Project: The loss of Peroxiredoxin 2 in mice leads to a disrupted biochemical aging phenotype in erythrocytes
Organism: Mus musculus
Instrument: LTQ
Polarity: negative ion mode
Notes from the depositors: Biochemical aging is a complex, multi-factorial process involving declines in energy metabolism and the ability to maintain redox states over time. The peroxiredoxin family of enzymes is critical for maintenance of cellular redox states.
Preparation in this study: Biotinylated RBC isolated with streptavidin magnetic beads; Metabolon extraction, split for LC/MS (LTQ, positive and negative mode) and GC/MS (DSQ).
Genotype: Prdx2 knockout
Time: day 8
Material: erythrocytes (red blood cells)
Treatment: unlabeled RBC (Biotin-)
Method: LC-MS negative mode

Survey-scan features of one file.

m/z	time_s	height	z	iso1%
465.2	388	1.5e3	-	-
430.1	388	1.4e3	-	-
412.4	389	2.2e3	-	-
273.5	389	2.1e3	-	-
492.5	389	1.4e3	-	-
409.6	389	1.4e3	-	-
477.9	389	2.0e3	-	-
420.5	389	1.7e3	-	-
461.8	389	1.7e3	-	-
386.8	389	1.6e3	-	-
449.3	389	1.5e3	-	-
513.7	390	1.7e3	-	-
397.8	390	1.6e3	-	-
414.8	390	2.1e3	-	-
439.0	390	1.9e3	-	-
466.8	390	1.7e3	-	-
572.5	390	1.6e3	-	-
333.3	390	3.2e3	-	-
400.1	390	2.5e3	-	-
350.6	390	2.4e3	-	-
339.6	390	2.0e3	-	-
378.3	390	1.8e3	-	-
734.9	390	1.6e3	-	-
430.9	390	1.6e3	-	-
330.6	391	4.0e3	-	-
417.3	391	2.8e3	-	-
363.1	391	2.6e3	-	-
329.7	391	2.6e3	-	-
405.4	391	1.8e3	-	-
395.4	391	1.6e3	-	-
443.9	391	1.5e3	-	-
386.1	391	1.5e3	-	-
469.0	391	1.4e3	-	-
372.4	392	6.6e3	-	-
398.2	392	2.7e3	-	-
391.6	392	1.7e3	-	-
625.0	392	1.6e3	-	-
456.2	392	1.5e3	-	-
440.9	392	1.4e3	-	-
251.2	392	4.0e3	-	-
413.7	392	2.0e3	-	-
268.3	392	1.6e3	-	-
467.9	392	1.4e3	-	-
371.0	393	1.7e3	-	-
381.2	393	1.4e3	-	-
234.2	393	1.6e3	-	-
351.4	394	2.0e3	-	-
354.6	394	1.7e3	-	-
612.6	394	1.4e3	-	-
127.2	394	1.2e4	-	-
372.7	394	4.5e3	-	-
128.3	394	3.8e3	-	-
264.3	394	1.7e3	-	-
332.8	394	1.7e3	-	-
328.3	394	2.7e3	-	-
498.4	394	2.2e3	1	32
312.9	394	2.1e3	-	-
265.3	394	2.1e3	-	-
658.6	394	1.4e3	1	40
244.4	395	3.4e3	-	-
345.0	395	2.1e3	-	-
327.5	395	1.7e3	-	-
445.2	395	1.5e3	-	-
247.0	395	2.4e3	-	-
326.6	395	1.7e3	-	-
272.9	396	1.9e3	-	-
393.0	396	1.5e3	-	-
328.9	397	2.8e3	-	-
314.0	397	2.3e3	-	-
570.7	397	1.5e3	-	-
226.2	398	2.4e3	-	-
315.1	398	1.6e3	-	-
477.7	398	1.5e3	-	-
258.6	399	3.5e3	-	-
315.7	399	2.0e3	-	-
125.1	399	1.1e4	-	-
287.3	399	2.7e3	-	-
351.1	400	2.3e3	-	-
316.8	400	3.8e3	-	-
329.1	400	2.8e3	-	-
363.4	400	2.6e3	-	-
287.7	400	2.6e3	-	-
245.1	400	2.2e3	-	-
250.3	400	1.5e3	-	-
510.1	401	1.7e3	-	-
338.7	402	1.9e3	-	-
302.7	402	1.5e3	-	-
246.0	403	3.5e3	-	-
411.0	403	1.6e3	-	-
358.0	403	1.4e3	-	-
294.3	403	1.4e3	-	-
341.4	403	1.4e3	-	-
372.3	403	2.6e3	-	-
670.7	403	1.6e3	-	-
414.8	403	1.5e3	-	-
313.2	404	1.6e3	-	-
338.3	404	1.6e3	-	-
314.2	405	1.5e3	-	-
330.0	406	2.4e3	-	-
268.6	406	1.6e3	-	-
228.4	407	3.4e3	-	-
326.6	409	1.7e3	-	-
244.8	409	2.6e3	-	-
250.7	409	1.7e3	-	-
106.4	410	1.3e4	-	-
238.3	410	1.5e3	-	-
312.4	410	1.7e3	-	-
350.9	411	1.9e3	-	-
258.4	411	1.5e3	-	-
315.1	412	1.6e3	-	-
327.0	412	1.4e3	-	-
234.1	412	1.4e3	-	-
314.6	414	1.6e3	-	-
206.2	415	1.9e3	-	-
156.2	415	1.5e3	-	-
272.6	415	1.4e3	-	-
328.8	415	3.0e3	-	-
261.1	415	1.4e3	-	-
324.7	416	1.4e3	-	-
293.1	418	1.6e3	-	-
252.3	418	3.4e3	-	-
244.4	419	2.0e3	-	-
266.4	419	1.4e3	-	-
329.0	419	2.2e3	-	-
156.5	419	3.7e3	-	-
178.1	419	2.7e3	-	-
260.0	419	1.6e3	-	-
218.0	419	1.4e3	-	-
329.9	423	1.5e3	-	-
250.3	423	1.7e3	-	-
258.9	424	2.9e3	-	-
286.4	426	1.8e3	-	-
236.8	428	1.6e3	-	-
408.9	428	1.4e3	-	-
300.4	435	2.0e3	-	-
298.3	437	1.4e3	-	-
300.2	442	1.6e3	-	-
244.6	443	1.5e3	-	-
316.1	446	1.7e3	-	-
330.5	446	1.5e3	-	-
